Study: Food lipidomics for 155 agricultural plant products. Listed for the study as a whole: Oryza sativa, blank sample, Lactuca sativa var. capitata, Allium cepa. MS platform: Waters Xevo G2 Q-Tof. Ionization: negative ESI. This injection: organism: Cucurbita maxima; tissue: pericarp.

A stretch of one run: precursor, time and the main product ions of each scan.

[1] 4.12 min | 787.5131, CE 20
m/z (Th): 224.0749, 253.2232, 265.2119, 279.2278, 255.2383, 283.2514
I: 1000, 717, 674, 543, 457, 435

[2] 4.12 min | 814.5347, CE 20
m/z (Th): 571.7324, 277.2251, 747.5156, 268.9622, 571.4467, 486.3128, 279.2238, 814.5408, 766.5326, 280.2363, 716.5314, 742.4771, 764.4974, 743.5556
I: 1000, 414, 321, 253, 253, 235, 216, 216, 191, 167, 142, 142, 130, 123

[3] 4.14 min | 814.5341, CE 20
m/z (Th): 279.2356, 255.2292, 277.2112, 742.5634, 280.2414, 256.2434, 766.5516, 560.2737
I: 1000, 280, 159, 118, 110, 66, 63, 49

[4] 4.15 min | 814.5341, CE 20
m/z (Th): 742.5595, 742.5124, 279.2454, 277.2150, 281.2557, 279.2257, 269.2683, 255.2394, 385.1882, 743.5662
I: 1000, 877, 742, 682, 671, 459, 368, 325, 281, 216

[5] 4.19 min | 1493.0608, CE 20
m/z (Th): 714.5093, 715.5120, 279.2319
I: 1000, 321, 68

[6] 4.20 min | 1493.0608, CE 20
m/z (Th): 714.5081, 715.5100, 279.2301
I: 1000, 289, 86

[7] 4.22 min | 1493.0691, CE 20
m/z (Th): 714.5095, 715.5096, 279.2220
I: 1000, 288, 54

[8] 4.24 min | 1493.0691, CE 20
m/z (Th): 714.5075, 715.5102, 279.2332, 1493.0699, 716.5223
I: 1000, 290, 121, 89, 42

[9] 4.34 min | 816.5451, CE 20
m/z (Th): 768.5483, 277.2185, 281.2617, 748.5058, 743.5442, 341.1080, 282.2426, 257.2550, 794.5717, 757.5569, 768.6346, 293.2478, 268.9857, 270.2578
I: 1000, 854, 506, 202, 142, 133, 124, 120, 116, 103, 103, 90, 86, 82

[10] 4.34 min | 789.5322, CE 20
m/z (Th): 742.5585, 789.5410, 279.2372, 267.2343, 282.2555, 492.3061, 255.2440, 278.2184, 731.5562
I: 1000, 918, 761, 615, 358, 275, 220, 193, 193

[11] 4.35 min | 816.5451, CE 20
m/z (Th): 281.2478, 282.2505, 277.2183, 176.8416, 283.2564, 255.2356, 280.2459, 168.0367, 279.2337, 742.5464, 267.2282, 749.5283
I: 1000, 618, 559, 333, 323, 304, 284, 255, 225, 216, 206, 186

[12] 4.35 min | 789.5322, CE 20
m/z (Th): 789.5388, 279.2213, 731.5132, 255.2363, 256.2294, 742.5490
I: 1000, 496, 390, 285, 163, 154

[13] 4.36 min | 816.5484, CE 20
m/z (Th): 756.5632, 277.2383, 768.5438, 277.2151, 685.4851, 279.2236, 749.5367, 281.2773, 206.9527, 256.2357, 465.2592, 492.3073, 757.5305, 742.5843
I: 1000, 992, 889, 873, 524, 452, 421, 302, 262, 262, 230, 230, 190, 182

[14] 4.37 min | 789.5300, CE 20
m/z (Th): 255.2340, 279.2373, 277.2150, 383.3229, 503.4351, 740.5420, 742.5956, 268.2614, 573.0931
I: 1000, 658, 403, 329, 244, 244, 244, 220, 220

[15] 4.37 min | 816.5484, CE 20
m/z (Th): 279.2301, 277.2163, 283.2661, 281.2586, 751.5726, 159.1064, 742.5567, 742.5100, 269.2549, 146.8825, 293.2432, 256.2477, 756.5522
I: 1000, 566, 226, 208, 189, 182, 164, 157, 132, 120, 120, 113, 113

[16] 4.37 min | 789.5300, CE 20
m/z (Th): 255.2304, 730.5519, 295.2579, 742.5665
I: 1000, 703, 676, 541

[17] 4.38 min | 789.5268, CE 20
m/z (Th): 293.2467, 255.2389, 309.2751, 256.2431, 281.2512, 279.2310
I: 1000, 739, 532, 272, 250, 207

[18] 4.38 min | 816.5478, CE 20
m/z (Th): 749.5372, 279.2455, 277.2211, 502.2867, 768.5576, 281.2584, 270.2618, 280.2305, 769.5447, 766.5539, 322.7190, 255.2203, 756.5629
I: 1000, 879, 384, 364, 344, 303, 232, 222, 222, 202, 192, 182, 182

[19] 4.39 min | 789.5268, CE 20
m/z (Th): 715.0278, 284.2583
I: 1000, 481

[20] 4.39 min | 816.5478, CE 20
m/z (Th): 279.2310, 280.2423, 255.2445, 768.5698, 281.2358, 283.2742, 267.2291, 283.2512, 769.5575, 756.5115, 539.4831, 749.0796, 766.5464, 756.5634
I: 1000, 766, 697, 552, 406, 303, 186, 186, 186, 166, 159, 159, 159, 138

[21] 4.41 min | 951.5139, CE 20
m/z (Th): 951.5124, 555.1890, 556.1873, 540.1683, 554.1840, 626.2073, 541.1664, 905.5148, 627.1961, 557.1869, 906.5238, 553.1791, 542.1719, 552.1823
I: 1000, 426, 197, 176, 157, 131, 114, 91, 80, 61, 60, 51, 44, 43

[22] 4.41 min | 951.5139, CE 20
m/z (Th): 951.5137, 555.1898, 556.1913, 540.1634, 554.1830, 627.2069, 626.2026, 541.1681, 905.5048, 906.5159, 557.1952, 907.5132, 628.2173, 553.1730
I: 1000, 464, 244, 207, 142, 125, 102, 91, 81, 70, 68, 56, 53, 47

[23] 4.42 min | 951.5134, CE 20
m/z (Th): 951.5117, 555.1866, 540.1658, 556.1924, 554.1818, 626.2028, 627.2099, 905.5077, 541.1670, 557.1883, 906.5095, 907.5167, 628.2120, 542.1653
I: 1000, 482, 218, 181, 149, 111, 100, 92, 92, 87, 79, 69, 63, 47

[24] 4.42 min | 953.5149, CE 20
m/z (Th): 953.5139, 951.5110, 556.1920, 555.1876, 557.1895, 540.1650, 541.1670, 627.2079, 554.1800, 628.2088, 906.5134, 542.1630, 907.5023, 626.2039
I: 1000, 543, 451, 448, 232, 199, 195, 149, 142, 141, 132, 107, 104, 70

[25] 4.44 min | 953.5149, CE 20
m/z (Th): 953.5164, 951.5146, 555.1883, 556.1915, 557.1890, 540.1658, 541.1659, 627.2036, 554.1808, 628.2105, 906.5149, 542.1675, 907.5128, 629.2167
I: 1000, 498, 401, 369, 226, 209, 158, 157, 145, 129, 114, 96, 92, 66

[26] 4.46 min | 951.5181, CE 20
m/z (Th): 951.5164, 555.1898, 556.1931, 540.1688, 554.1826, 905.5109, 906.5173, 626.2062, 541.1697, 627.2079, 628.2104, 557.1906, 907.5157, 553.1701
I: 1000, 435, 216, 182, 157, 100, 88, 85, 78, 78, 69, 65, 61, 45

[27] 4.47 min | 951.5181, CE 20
m/z (Th): 951.5181, 555.1904, 556.1897, 540.1675, 554.1816, 626.2070, 541.1724, 905.5085, 627.2115, 906.5081, 557.1930, 628.2136, 907.5137, 553.1722
I: 1000, 374, 180, 172, 128, 84, 83, 76, 75, 71, 69, 45, 37, 30

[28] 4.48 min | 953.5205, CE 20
m/z (Th): 953.5188, 951.5139, 555.1888, 556.1901, 557.1954, 540.1668, 541.1684, 554.1810, 628.2079, 906.5129, 542.1653, 907.5215, 627.2065, 626.2052
I: 1000, 573, 446, 401, 247, 238, 176, 155, 137, 135, 115, 113, 101, 73

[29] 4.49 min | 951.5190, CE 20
m/z (Th): 951.5204, 555.1907, 556.1979, 540.1677, 554.1854, 626.2061, 541.1703, 557.1929, 628.2145, 627.2104, 906.5199, 905.5112, 542.1683, 907.5240
I: 1000, 413, 171, 150, 108, 98, 88, 87, 82, 78, 74, 74, 42, 37

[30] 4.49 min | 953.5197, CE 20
m/z (Th): 953.5221, 951.5190, 555.1899, 556.1908, 557.1911, 540.1656, 541.1697, 554.1801, 627.2134, 906.5179, 628.2151, 907.5057, 542.1732, 626.2085
I: 1000, 485, 369, 348, 205, 201, 200, 142, 126, 107, 95, 92, 75, 57

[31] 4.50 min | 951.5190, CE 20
m/z (Th): 951.5156, 555.1902, 540.1715, 556.1899, 554.1834, 627.2136, 626.2000, 905.5063, 541.1709, 906.5305, 557.1938, 628.2112, 907.5305, 542.1679
I: 1000, 324, 197, 152, 145, 91, 82, 75, 74, 73, 50, 49, 37, 27

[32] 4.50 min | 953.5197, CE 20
m/z (Th): 953.5213, 951.5134, 555.1909, 556.1962, 540.1697, 557.1970, 541.1672, 627.2017, 554.1833, 906.5380, 905.5012, 907.5003, 628.2034, 542.1756
I: 1000, 653, 506, 408, 195, 175, 171, 156, 124, 118, 106, 103, 97, 96

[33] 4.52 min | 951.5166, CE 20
m/z (Th): 951.5238, 555.1844, 556.1930, 540.1688, 554.1868, 627.2080, 905.5070, 557.2026, 542.1597, 906.5311, 541.1766, 626.2108, 628.2130, 907.5048
I: 1000, 269, 263, 211, 95, 92, 86, 82, 79, 78, 73, 37, 36, 29

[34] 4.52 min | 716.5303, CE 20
m/z (Th): 281.2453, 282.2549, 255.2298, 716.5363, 256.2389, 452.2763, 283.2598, 140.0104
I: 1000, 188, 165, 141, 115, 56, 53, 41

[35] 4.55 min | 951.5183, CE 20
m/z (Th): 951.5106, 555.1882, 554.1818, 906.5278, 540.1610, 556.2235, 541.1740, 556.1948, 905.5288, 550.2221, 552.2081, 497.1663, 556.0786, 627.2097
I: 1000, 465, 252, 201, 183, 158, 99, 76, 64, 51, 48, 37, 37, 37

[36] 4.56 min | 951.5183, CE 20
m/z (Th): 951.5173, 556.1868, 555.1936, 907.5032, 905.5138, 557.2060, 568.1964, 627.2121, 498.1885, 540.1895, 906.5075, 628.2300, 554.1912, 542.1732
I: 1000, 267, 263, 130, 113, 111, 107, 94, 86, 85, 68, 55, 52, 49

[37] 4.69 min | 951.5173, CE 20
m/z (Th): 951.5159, 555.1915, 556.1838, 540.1683, 554.1763, 557.1943, 626.2014, 906.4993, 541.1779, 627.2215, 905.5048, 629.2136, 556.2212, 628.2269
I: 1000, 424, 169, 167, 120, 93, 90, 86, 79, 76, 68, 49, 46, 45

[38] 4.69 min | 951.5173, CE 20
m/z (Th): 951.5194, 555.1928, 540.1712, 556.1910, 557.1882, 554.1869, 626.2031, 906.5089, 627.2222, 905.5175, 541.1718, 542.1671, 907.5605, 553.1866
I: 1000, 354, 226, 214, 137, 126, 85, 75, 72, 54, 51, 50, 32, 27

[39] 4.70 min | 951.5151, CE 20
m/z (Th): 951.5157, 555.1887, 556.1957, 540.1760, 554.1785, 541.1666, 905.5108, 627.2213, 557.1942, 906.5229, 626.2055, 907.5101, 554.2024, 628.2078
I: 1000, 422, 233, 207, 172, 111, 106, 104, 90, 74, 70, 65, 59, 39

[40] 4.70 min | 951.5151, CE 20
m/z (Th): 951.5181, 555.1914, 556.1900, 540.1714, 554.1866, 627.2095, 541.1710, 626.2085, 905.5104, 628.2067, 557.1958, 542.1733, 906.4957, 906.5427
I: 1000, 429, 180, 161, 144, 85, 79, 76, 54, 53, 46, 39, 36, 33

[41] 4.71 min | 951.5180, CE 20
m/z (Th): 951.5188, 555.1879, 556.1966, 540.1700, 554.1786, 541.1708, 905.5200, 627.2132, 557.1971, 542.1278, 906.5285, 628.2173, 542.1686, 557.1624
I: 1000, 482, 338, 241, 220, 177, 110, 98, 94, 85, 78, 76, 62, 61

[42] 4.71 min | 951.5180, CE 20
m/z (Th): 951.5172, 555.1859, 540.1705, 556.1985, 627.2127, 554.1812, 905.5046, 541.1688, 626.2060, 557.1954, 628.2220, 907.5251, 906.4849, 905.6685
I: 1000, 431, 129, 110, 107, 101, 74, 68, 67, 44, 41, 40, 27, 27

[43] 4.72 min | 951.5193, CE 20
m/z (Th): 951.5219, 555.1861, 556.1903, 540.1651, 626.1993, 541.1775, 554.1919, 557.1884, 627.1926, 905.5056, 554.1667, 907.5208, 628.1987, 906.5055
I: 1000, 394, 334, 249, 118, 115, 113, 99, 98, 58, 57, 51, 47, 41

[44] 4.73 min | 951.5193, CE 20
m/z (Th): 951.5172, 555.1906, 556.1934, 540.1650, 554.1757, 905.5139, 541.1680, 554.2087, 557.1965, 626.2017, 907.5147, 627.2092, 628.2177, 906.5163
I: 1000, 401, 186, 170, 133, 130, 105, 97, 87, 77, 64, 56, 39, 38

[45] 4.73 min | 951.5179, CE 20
m/z (Th): 951.5168, 555.1954, 540.1711, 556.1925, 541.1671, 626.2310, 554.1857, 557.1840, 905.5248, 906.5214, 907.5160, 551.2003, 628.2174, 597.4192
I: 1000, 429, 216, 193, 100, 98, 90, 85, 67, 66, 44, 40, 31, 29

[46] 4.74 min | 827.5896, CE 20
m/z (Th): 281.2448, 279.2402, 770.5720, 281.2716, 282.2554, 739.5281, 517.3418, 253.0917, 279.2752, 280.2468, 283.2729, 768.5537, 766.5609, 413.2028
I: 1000, 413, 370, 313, 135, 135, 116, 69, 67, 63, 58, 49, 47, 45

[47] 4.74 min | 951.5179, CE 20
m/z (Th): 951.5123, 555.1920, 556.1844, 554.1828, 541.1746, 540.1639, 627.2118, 626.2040, 628.2164, 557.1903, 569.1958, 907.5211, 906.5065, 905.5092
I: 1000, 345, 204, 187, 176, 155, 113, 98, 93, 56, 55, 44, 38, 35

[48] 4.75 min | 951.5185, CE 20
m/z (Th): 951.5148, 555.1889, 540.1602, 556.2055, 556.1735, 905.5183, 557.1943, 554.1819, 627.2086, 906.4980, 555.3423, 626.2288, 628.2195, 908.5482
I: 1000, 480, 150, 145, 137, 122, 121, 107, 97, 70, 43, 43, 40, 38

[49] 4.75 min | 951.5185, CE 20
m/z (Th): 951.5132, 555.1974, 540.1612, 541.1647, 626.1948, 905.5128, 556.1876, 554.1824, 557.2004, 906.5151, 553.1791, 627.2291, 557.1685, 627.1989
I: 1000, 496, 236, 137, 115, 81, 69, 60, 53, 47, 44, 41, 33, 32

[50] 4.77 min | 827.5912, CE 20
m/z (Th): 283.2604, 281.2518, 279.2283, 284.2701, 283.2871, 770.5661, 143.0398, 326.3894, 253.0883, 519.3246, 168.0472, 279.2508, 228.2077, 311.2856
I: 1000, 803, 645, 297, 285, 131, 130, 130, 128, 127, 123, 104, 83, 77

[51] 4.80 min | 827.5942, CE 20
m/z (Th): 283.2695, 279.2321, 770.5903, 281.2474, 281.2633, 235.0874, 768.5787, 280.2307, 487.2923, 284.2663, 781.5806, 208.8275, 490.3372, 277.2248
I: 1000, 783, 340, 313, 145, 113, 110, 100, 91, 78, 67, 60, 60, 59

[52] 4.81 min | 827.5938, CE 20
m/z (Th): 283.2565, 279.2370, 770.6147, 280.2384, 281.2495, 768.5555, 827.6010, 253.0897, 284.2731, 781.6086, 128.1195, 277.2189, 506.3316, 216.0101
I: 1000, 478, 351, 282, 258, 246, 224, 131, 110, 95, 91, 88, 80, 78

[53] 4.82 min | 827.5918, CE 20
m/z (Th): 279.2249, 283.2628, 284.2615, 770.5829, 281.2359, 280.2599, 502.2874, 281.2531, 669.3727, 519.3502, 768.5428, 768.5779, 740.5414, 506.3540
I: 1000, 394, 324, 290, 270, 180, 131, 108, 106, 100, 85, 76, 72, 70

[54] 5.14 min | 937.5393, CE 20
m/z (Th): 937.5439, 541.2116, 542.2133, 612.2313, 892.5130, 526.1879, 891.5461, 527.1896, 540.2178, 613.2282, 502.4169, 543.2033, 893.5303, 539.1842
I: 1000, 316, 171, 94, 88, 86, 78, 77, 66, 48, 39, 37, 29, 21

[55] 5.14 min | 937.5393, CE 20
m/z (Th): 937.5387, 541.2119, 526.1832, 542.2123, 527.1882, 891.5202, 540.2125, 543.2130, 612.2285, 613.2359, 509.2025, 541.5882, 529.2137, 528.1870
I: 1000, 283, 123, 108, 103, 93, 80, 59, 52, 42, 39, 32, 31, 27

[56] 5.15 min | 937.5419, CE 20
m/z (Th): 937.5397, 541.2077, 526.1908, 540.2036, 542.2186, 612.2243, 891.5331, 543.2194, 892.5351, 527.1914, 526.1688, 614.2280, 538.2095, 613.2296
I: 1000, 312, 143, 134, 122, 67, 60, 58, 58, 51, 47, 31, 31, 27

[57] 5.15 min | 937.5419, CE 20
m/z (Th): 937.5375, 541.2096, 526.1912, 542.2188, 540.2030, 527.1893, 543.2131, 891.5345, 613.2330, 893.5422, 892.5385, 614.2431, 612.2433, 528.1940
I: 1000, 302, 164, 115, 70, 68, 65, 61, 51, 40, 40, 36, 31, 27

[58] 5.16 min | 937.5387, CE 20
m/z (Th): 937.5366, 541.2112, 542.2136, 526.1896, 891.5345, 892.5385, 543.2078, 613.2334, 527.1888, 612.2227, 540.2046, 528.1906, 614.2418, 893.5311
I: 1000, 313, 157, 143, 88, 70, 66, 63, 62, 58, 53, 46, 42, 35

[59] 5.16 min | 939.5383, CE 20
m/z (Th): 939.5403, 937.5397, 541.2104, 542.2136, 527.1915, 526.1921, 543.2155, 892.5278, 893.5193, 613.2317, 544.2134, 528.1932, 614.2307, 891.5283
I: 1000, 502, 329, 326, 165, 151, 138, 123, 78, 74, 64, 57, 52, 52

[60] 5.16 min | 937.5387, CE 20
m/z (Th): 937.5386, 541.2116, 526.1907, 542.2148, 891.5341, 540.2021, 527.1935, 543.2144, 892.5417, 893.5315, 613.2324, 612.2250, 539.2053, 528.2023
I: 1000, 287, 135, 126, 72, 63, 55, 54, 54, 52, 48, 38, 21, 20

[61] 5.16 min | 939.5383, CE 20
m/z (Th): 939.5428, 937.5393, 541.2106, 542.2131, 543.2155, 527.1885, 526.1870, 893.5248, 892.5403, 540.2025, 528.1884, 613.2313, 614.2363, 544.2177
I: 1000, 473, 331, 274, 175, 145, 123, 117, 112, 78, 75, 69, 65, 50

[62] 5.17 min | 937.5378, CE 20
m/z (Th): 937.5380, 541.2112, 542.2155, 526.1879, 891.5302, 527.1888, 540.2014, 612.2266, 543.2152, 892.5320, 613.2308, 893.5389, 528.1903, 614.2263
I: 1000, 295, 149, 122, 86, 64, 58, 58, 58, 57, 53, 42, 29, 21

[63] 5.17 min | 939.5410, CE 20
m/z (Th): 939.5412, 937.5399, 541.2110, 542.2131, 543.2159, 527.1921, 526.1884, 892.5328, 540.2029, 528.1872, 614.2289, 893.5314, 613.2317, 891.5288
I: 1000, 518, 300, 278, 182, 154, 122, 98, 86, 77, 75, 72, 69, 47

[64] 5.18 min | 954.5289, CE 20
m/z (Th): 954.5310, 952.5623, 542.2185, 544.4246, 541.2216, 544.2134, 564.1833, 893.5372, 544.1842, 614.2044, 952.7419, 952.6268, 543.2214, 528.1979
I: 1000, 197, 145, 129, 71, 54, 51, 48, 44, 41, 40, 40, 38, 35

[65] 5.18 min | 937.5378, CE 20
m/z (Th): 937.5374, 541.2119, 542.2115, 526.1884, 891.5299, 540.2036, 527.1890, 543.2151, 613.2318, 612.2217, 892.5364, 893.5319, 614.2388, 528.1884
I: 1000, 309, 147, 123, 80, 74, 72, 66, 63, 55, 54, 35, 27, 26

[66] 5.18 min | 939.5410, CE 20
m/z (Th): 939.5421, 937.5397, 542.2134, 541.2132, 543.2142, 527.1928, 526.1902, 892.5306, 893.5382, 613.2333, 540.2026, 528.1908, 614.2348, 891.5279
I: 1000, 545, 319, 284, 155, 144, 133, 106, 89, 80, 70, 65, 56, 44

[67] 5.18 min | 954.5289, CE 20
m/z (Th): 954.5287, 952.5458, 538.2228, 540.2007, 543.2106, 528.1819, 542.2120, 894.5525, 596.2343, 497.2725, 892.5158, 469.1699, 557.2474, 541.2205
I: 1000, 442, 200, 195, 194, 148, 143, 113, 104, 69, 68, 55, 54, 51

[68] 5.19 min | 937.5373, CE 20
m/z (Th): 937.5365, 541.2115, 542.2149, 526.1880, 891.5319, 540.2045, 527.1902, 612.2260, 613.2365, 892.5359, 543.2158, 893.5359, 528.1895, 614.2372
I: 1000, 320, 157, 150, 88, 77, 69, 62, 62, 60, 55, 35, 32, 27

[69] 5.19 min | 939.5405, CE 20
m/z (Th): 939.5416, 937.5378, 542.2147, 541.2119, 543.2126, 526.1909, 527.1895, 892.5368, 613.2294, 540.2052, 893.5359, 614.2336, 528.1926, 544.2131
I: 1000, 497, 311, 289, 168, 135, 121, 105, 80, 80, 75, 72, 68, 51

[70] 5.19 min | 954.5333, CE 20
m/z (Th): 954.5417, 952.5553, 542.2162, 613.2338, 893.5360, 527.1967, 528.1915, 543.2097, 614.2491, 894.5340, 540.1835, 892.5616, 483.1970, 543.2615
I: 1000, 363, 168, 105, 94, 90, 90, 82, 55, 53, 26, 26, 25, 25

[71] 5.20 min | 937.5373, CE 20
m/z (Th): 937.5378, 541.2115, 542.2135, 526.1898, 891.5300, 540.2043, 527.1913, 892.5358, 543.2125, 612.2260, 613.2321, 893.5359, 614.2296, 528.1896
I: 1000, 283, 147, 132, 88, 64, 57, 56, 55, 55, 55, 44, 35, 25

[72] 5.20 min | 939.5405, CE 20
m/z (Th): 939.5408, 937.5378, 542.2144, 541.2103, 543.2103, 526.1878, 892.5412, 527.1920, 613.2308, 528.1861, 540.2050, 893.5330, 614.2332, 612.2274
I: 1000, 567, 310, 303, 152, 141, 106, 104, 85, 83, 82, 73, 65, 55

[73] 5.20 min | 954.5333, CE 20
m/z (Th): 954.5412, 952.5522, 543.2059, 541.2082, 542.2065, 526.1826, 528.1980, 582.2512, 893.5097, 952.8978, 544.2138, 860.5052, 615.2371, 597.2266
I: 1000, 451, 196, 136, 90, 75, 75, 70, 53, 53, 52, 47, 39, 36

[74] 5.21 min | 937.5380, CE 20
m/z (Th): 937.5364, 541.2112, 542.2122, 526.1876, 540.2040, 891.5338, 892.5354, 527.1926, 543.2126, 613.2295, 612.2270, 893.5352, 614.2335, 528.1904
I: 1000, 291, 144, 121, 79, 79, 66, 62, 61, 54, 46, 39, 39, 21

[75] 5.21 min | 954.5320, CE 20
m/z (Th): 954.5420, 542.2379, 952.5568, 529.1633, 543.1909, 493.1909, 544.3754, 615.2324, 541.2094, 952.6343, 893.5153, 554.2133, 527.1860, 484.2071
I: 1000, 163, 157, 73, 54, 53, 50, 47, 44, 38, 36, 35, 33, 27

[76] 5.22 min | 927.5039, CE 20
m/z (Th): 927.5054, 891.5329, 541.2111, 613.2159, 613.2823, 612.2345, 526.1946, 615.2455, 893.5444, 614.2473, 892.5465, 438.9552, 925.4714, 349.2647
I: 1000, 59, 52, 29, 18, 17, 16, 16, 16, 13, 12, 10, 9, 8

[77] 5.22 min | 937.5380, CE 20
m/z (Th): 937.5397, 541.2116, 542.2132, 526.1892, 891.5313, 540.2032, 527.1924, 613.2318, 892.5351, 543.2148, 612.2281, 893.5374, 614.2311, 528.1884
I: 1000, 304, 144, 139, 88, 67, 64, 60, 60, 53, 46, 38, 31, 25

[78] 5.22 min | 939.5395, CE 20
m/z (Th): 939.5405, 937.5385, 541.2123, 542.2138, 543.2148, 526.1885, 527.1909, 892.5363, 893.5338, 528.1890, 613.2319, 540.2024, 614.2318, 544.2160
I: 1000, 527, 295, 292, 164, 136, 123, 119, 77, 75, 73, 72, 67, 55

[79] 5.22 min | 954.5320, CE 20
m/z (Th): 954.5374, 952.5634, 527.1922, 543.2197, 541.2122, 614.2357, 540.1896, 542.2051, 528.1852, 893.5663, 629.1919, 482.1950, 297.0388, 892.5117
I: 1000, 287, 111, 95, 71, 33, 30, 26, 24, 20, 19, 18, 16, 16

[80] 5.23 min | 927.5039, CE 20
m/z (Th): 927.5087, 540.2021, 541.2133, 891.5264, 542.2019, 893.5367, 613.2330, 740.6998, 892.5392, 832.3970, 543.2092, 539.2013, 613.1489, 526.1945
I: 1000, 69, 44, 40, 37, 32, 30, 25, 24, 22, 20, 19, 16, 16

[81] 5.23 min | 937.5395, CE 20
m/z (Th): 937.5391, 541.2123, 542.2159, 526.1911, 891.5353, 540.2048, 892.5368, 613.2303, 527.1918, 543.2170, 612.2308, 893.5401, 614.2373, 528.1898
I: 1000, 296, 138, 123, 97, 75, 69, 64, 63, 58, 47, 41, 39, 25

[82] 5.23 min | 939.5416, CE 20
m/z (Th): 939.5410, 937.5395, 541.2107, 542.2130, 543.2123, 526.1884, 527.1920, 892.5364, 893.5361, 613.2292, 540.2040, 528.1906, 614.2319, 544.2131
I: 1000, 457, 292, 273, 185, 115, 114, 98, 91, 67, 66, 64, 62, 45

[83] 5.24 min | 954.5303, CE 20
m/z (Th): 954.5305, 952.5585, 528.1848, 542.2787, 542.2366, 893.5258, 543.2552, 541.2026, 485.1936, 555.2034, 109.9897, 627.2093, 892.5526, 814.0204
I: 1000, 164, 89, 84, 77, 60, 47, 44, 36, 32, 32, 32, 27, 22

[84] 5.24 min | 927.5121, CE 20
m/z (Th): 927.5074, 555.2357, 893.5590, 615.2230, 542.2052, 526.1861, 612.2083, 723.8016, 891.5518, 691.8289, 843.7761, 614.2094, 892.5093, 113.0245
I: 1000, 52, 40, 38, 34, 33, 22, 22, 19, 17, 16, 15, 13, 13

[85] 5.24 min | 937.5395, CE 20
m/z (Th): 937.5370, 541.2109, 526.1884, 542.2119, 891.5355, 613.2315, 892.5350, 540.2033, 527.1918, 612.2241, 543.2150, 893.5347, 614.2333, 528.1926
I: 1000, 275, 134, 128, 72, 66, 65, 64, 58, 53, 49, 32, 31, 19

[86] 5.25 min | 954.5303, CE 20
m/z (Th): 954.5366, 952.5566, 543.2264, 939.9057, 556.1948, 528.1992, 527.2020, 614.2303, 541.2258, 485.2247, 557.1920, 542.2145, 892.5397, 924.4872
I: 1000, 131, 92, 46, 43, 31, 31, 31, 30, 25, 24, 19, 18, 17

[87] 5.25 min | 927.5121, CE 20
m/z (Th): 927.5100, 613.2357, 541.2250, 821.1277, 891.5975, 537.2026, 542.1990, 492.2252, 740.3926, 528.2079, 538.2165, 613.5701, 817.5040, 543.2073
I: 1000, 82, 70, 47, 33, 31, 28, 27, 27, 26, 25, 24, 20, 19

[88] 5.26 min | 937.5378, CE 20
m/z (Th): 937.5408, 541.2111, 542.2133, 526.1882, 891.5339, 540.2041, 892.5361, 527.1935, 613.2344, 543.2154, 612.2249, 614.2341, 893.5394, 528.1860
I: 1000, 195, 97, 93, 58, 49, 41, 38, 37, 32, 30, 25, 24, 16

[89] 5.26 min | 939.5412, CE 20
m/z (Th): 939.5419, 937.5372, 542.2136, 541.2120, 543.2135, 892.5404, 526.1866, 527.1903, 528.1912, 540.2023, 893.5279, 613.2297, 614.2290, 544.1990
I: 1000, 389, 263, 257, 157, 133, 124, 85, 75, 75, 70, 70, 66, 40

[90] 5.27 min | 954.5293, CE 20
m/z (Th): 954.5411, 952.5481, 541.2101, 596.2206, 543.2056, 537.2139, 559.1929, 528.1802, 485.2028, 613.2556, 556.2002, 557.1711, 568.7919, 822.0791
I: 1000, 98, 82, 57, 42, 37, 35, 34, 33, 33, 31, 31, 23, 23

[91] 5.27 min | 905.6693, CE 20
m/z (Th): 905.6816, 113.0268, 843.6661, 842.6572, 464.1163, 438.3839
I: 1000, 360, 264, 155, 119, 76
